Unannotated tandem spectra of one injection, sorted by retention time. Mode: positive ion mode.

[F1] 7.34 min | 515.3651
| m/z | height % |
| :-: | :-: |
| 128.085 | 13 |
| 145.021 | 13 |
| 221.036 | 13 |
| 223.914 | 14 |
| 257.109 | 13 |
| 345.255 | 18 |
| 352.153 | 13 |
| 403.181 | 13 |
| 467.180 | 15 |
| 515.369 | 100 |

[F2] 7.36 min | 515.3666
| m/z | height % |
| :-: | :-: |
| 201.163 | 18 |
| 203.991 | 21 |
| 239.104 | 19 |
| 291.119 | 16 |
| 310.180 | 17 |
| 349.181 | 17 |
| 384.052 | 16 |
| 433.230 | 17 |
| 512.811 | 21 |
| 515.366 | 100 |

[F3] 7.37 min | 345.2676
| m/z | height % |
| :-: | :-: |
| 121.034 | 13 |
| 127.117 | 15 |
| 133.091 | 17 |
| 201.154 | 100 |
| 203.165 | 15 |
| 262.839 | 17 |
| 282.295 | 13 |
| 299.252 | 14 |
| 327.194 | 19 |
| 327.258 | 79 |

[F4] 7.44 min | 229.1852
| m/z | height % |
| :-: | :-: |
| 77.872 | 16 |
| 121.091 | 16 |
| 150.138 | 15 |
| 153.092 | 16 |
| 155.149 | 23 |
| 182.163 | 16 |
| 191.168 | 23 |
| 201.078 | 19 |
| 227.209 | 18 |
| 229.187 | 100 |

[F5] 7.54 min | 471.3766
| m/z | height % |
| :-: | :-: |
| 157.027 | 18 |
| 200.176 | 17 |
| 226.056 | 18 |
| 229.192 | 15 |
| 327.265 | 20 |
| 342.214 | 17 |
| 346.125 | 16 |
| 359.202 | 19 |
| 392.266 | 24 |
| 471.373 | 100 |

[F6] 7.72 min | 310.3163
| m/z | height % |
| :-: | :-: |
| 123.124 | 20 |
| 128.112 | 23 |
| 137.952 | 20 |
| 156.144 | 20 |
| 193.198 | 21 |
| 237.221 | 21 |
| 240.237 | 30 |
| 275.282 | 28 |
| 293.299 | 46 |
| 310.318 | 100 |

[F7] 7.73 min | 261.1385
| m/z | height % |
| :-: | :-: |
| 131.008 | 8 |
| 143.004 | 4 |
| 143.814 | 4 |
| 187.155 | 4 |
| 187.992 | 4 |
| 202.109 | 4 |
| 217.148 | 5 |
| 259.118 | 9 |
| 259.163 | 4 |
| 261.137 | 100 |

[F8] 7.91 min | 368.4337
| m/z | height % |
| :-: | :-: |
| 203.074 | 13 |
| 228.196 | 13 |
| 233.272 | 16 |
| 304.230 | 14 |
| 333.099 | 13 |
| 339.229 | 16 |
| 345.223 | 14 |
| 350.349 | 15 |
| 355.097 | 15 |
| 368.434 | 100 |

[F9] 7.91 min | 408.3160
| m/z | height % |
| :-: | :-: |
| 151.098 | 8 |
| 178.188 | 7 |
| 185.136 | 7 |
| 222.189 | 15 |
| 248.200 | 8 |
| 250.180 | 9 |
| 360.338 | 8 |
| 368.382 | 7 |
| 387.783 | 8 |
| 406.337 | 100 |

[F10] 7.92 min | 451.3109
| m/z | height % |
| :-: | :-: |
| 179.987 | 13 |
| 271.274 | 11 |
| 283.269 | 11 |
| 301.948 | 12 |
| 309.152 | 12 |
| 322.248 | 11 |
| 324.695 | 13 |
| 365.194 | 12 |
| 432.903 | 11 |
| 451.314 | 100 |

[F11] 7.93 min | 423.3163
| m/z | height % |
| :-: | :-: |
| 149.046 | 9 |
| 289.289 | 9 |
| 300.229 | 10 |
| 334.356 | 10 |
| 357.206 | 9 |
| 367.260 | 11 |
| 381.305 | 9 |
| 391.363 | 11 |
| 421.241 | 28 |
| 423.316 | 100 |

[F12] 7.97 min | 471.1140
| m/z | height % |
| :-: | :-: |
| 154.073 | 8 |
| 172.117 | 18 |
| 207.116 | 10 |
| 276.167 | 10 |
| 312.304 | 12 |
| 339.237 | 9 |
| 341.240 | 8 |
| 352.228 | 14 |
| 352.728 | 9 |
| 471.115 | 100 |

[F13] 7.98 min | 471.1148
| m/z | height % |
| :-: | :-: |
| 116.013 | 7 |
| 156.156 | 8 |
| 172.120 | 14 |
| 226.065 | 7 |
| 286.041 | 11 |
| 288.041 | 8 |
| 429.294 | 7 |
| 448.072 | 7 |
| 468.767 | 8 |
| 471.116 | 100 |

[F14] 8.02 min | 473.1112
| m/z | height % |
| :-: | :-: |
| 116.056 | 8 |
| 305.183 | 9 |
| 306.187 | 16 |
| 327.256 | 7 |
| 341.247 | 8 |
| 352.727 | 9 |
| 471.116 | 100 |
| 471.283 | 59 |
| 471.381 | 25 |
| 473.112 | 77 |

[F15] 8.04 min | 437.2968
| m/z | height % |
| :-: | :-: |
| 113.075 | 13 |
| 229.192 | 11 |
| 257.137 | 13 |
| 339.255 | 13 |
| 356.293 | 11 |
| 373.327 | 12 |
| 419.680 | 14 |
| 435.282 | 12 |
| 435.435 | 12 |
| 437.298 | 100 |

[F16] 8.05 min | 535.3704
| m/z | height % |
| :-: | :-: |
| 327.259 | 5 |
| 372.129 | 4 |
| 437.309 | 7 |
| 454.206 | 4 |
| 481.291 | 4 |
| 494.278 | 4 |
| 515.381 | 4 |
| 533.301 | 6 |
| 533.354 | 12 |
| 535.372 | 100 |

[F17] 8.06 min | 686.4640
| m/z | height % |
| :-: | :-: |
| 237.299 | 20 |
| 293.210 | 18 |
| 303.173 | 17 |
| 375.166 | 25 |
| 423.316 | 20 |
| 430.292 | 18 |
| 683.982 | 25 |
| 684.170 | 19 |
| 684.476 | 34 |
| 686.461 | 100 |

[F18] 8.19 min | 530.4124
| m/z | height % |
| :-: | :-: |
| 159.007 | 37 |
| 221.146 | 35 |
| 232.134 | 41 |
| 291.163 | 38 |
| 327.257 | 56 |
| 328.263 | 54 |
| 341.236 | 51 |
| 369.272 | 100 |
| 527.329 | 60 |
| 527.405 | 45 |

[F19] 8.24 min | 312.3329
| m/z | height % |
| :-: | :-: |
| 105.034 | 10 |
| 121.064 | 10 |
| 201.809 | 10 |
| 266.759 | 10 |
| 274.886 | 11 |
| 275.992 | 10 |
| 293.288 | 10 |
| 310.254 | 12 |
| 310.309 | 11 |
| 312.331 | 100 |

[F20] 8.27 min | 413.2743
| m/z | height % |
| :-: | :-: |
| 130.837 | 6 |
| 271.166 | 5 |
| 280.754 | 5 |
| 301.145 | 9 |
| 302.147 | 5 |
| 331.352 | 5 |
| 366.391 | 9 |
| 376.327 | 7 |
| 411.316 | 10 |
| 413.275 | 100 |

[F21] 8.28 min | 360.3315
| m/z | height % |
| :-: | :-: |
| 129.997 | 6 |
| 142.175 | 10 |
| 149.028 | 9 |
| 223.096 | 7 |
| 268.304 | 7 |
| 287.961 | 13 |
| 342.321 | 7 |
| 347.411 | 8 |
| 358.369 | 10 |
| 360.330 | 100 |

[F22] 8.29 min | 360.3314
| m/z | height % |
| :-: | :-: |
| 149.029 | 26 |
| 257.227 | 11 |
| 267.274 | 13 |
| 277.103 | 13 |
| 277.189 | 14 |
| 299.210 | 12 |
| 320.156 | 11 |
| 341.240 | 12 |
| 358.386 | 12 |
| 360.331 | 100 |

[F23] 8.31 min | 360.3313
| m/z | height % |
| :-: | :-: |
| 91.054 | 16 |
| 186.068 | 15 |
| 231.144 | 13 |
| 257.013 | 15 |
| 268.311 | 17 |
| 319.227 | 15 |
| 342.398 | 16 |
| 345.238 | 12 |
| 358.388 | 14 |
| 360.332 | 100 |

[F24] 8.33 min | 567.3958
| m/z | height % |
| :-: | :-: |
| 121.056 | 9 |
| 173.085 | 9 |
| 223.043 | 9 |
| 327.201 | 9 |
| 368.741 | 9 |
| 423.315 | 9 |
| 424.318 | 19 |
| 508.150 | 8 |
| 565.298 | 26 |
| 567.397 | 100 |

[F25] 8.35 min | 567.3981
| m/z | height % |
| :-: | :-: |
| 173.035 | 6 |
| 173.103 | 7 |
| 174.087 | 9 |
| 265.276 | 7 |
| 268.021 | 7 |
| 423.314 | 10 |
| 453.994 | 8 |
| 468.225 | 7 |
| 565.297 | 23 |
| 567.401 | 100 |

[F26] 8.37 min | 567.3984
| m/z | height % |
| :-: | :-: |
| 108.895 | 13 |
| 217.106 | 11 |
| 248.184 | 12 |
| 285.281 | 13 |
| 425.248 | 12 |
| 508.003 | 14 |
| 547.543 | 12 |
| 564.426 | 13 |
| 565.288 | 22 |
| 567.398 | 100 |

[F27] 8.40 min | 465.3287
| m/z | height % |
| :-: | :-: |
| 99.984 | 6 |
| 183.993 | 6 |
| 227.023 | 6 |
| 236.166 | 6 |
| 265.017 | 6 |
| 302.363 | 6 |
| 321.199 | 9 |
| 321.210 | 9 |
| 327.260 | 7 |
| 465.329 | 100 |

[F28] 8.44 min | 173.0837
| m/z | height % |
| :-: | :-: |
| 107.142 | 13 |
| 129.076 | 12 |
| 137.852 | 8 |
| 171.128 | 10 |
| 173.084 | 100 |

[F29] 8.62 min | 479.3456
| m/z | height % |
| :-: | :-: |
| 267.145 | 6 |
| 271.192 | 7 |
| 325.261 | 7 |
| 335.231 | 9 |
| 397.189 | 8 |
| 439.400 | 6 |
| 476.251 | 7 |
| 477.238 | 16 |
| 477.325 | 12 |
| 479.344 | 100 |

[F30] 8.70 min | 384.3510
| m/z | height % |
| :-: | :-: |
| 99.047 | 7 |
| 105.071 | 7 |
| 121.113 | 7 |
| 191.010 | 7 |
| 272.169 | 6 |
| 338.349 | 100 |
| 339.351 | 34 |
| 340.356 | 13 |
| 382.202 | 7 |
| 382.306 | 10 |

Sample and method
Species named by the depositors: Homo sapiens
Acquired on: maXis
Title: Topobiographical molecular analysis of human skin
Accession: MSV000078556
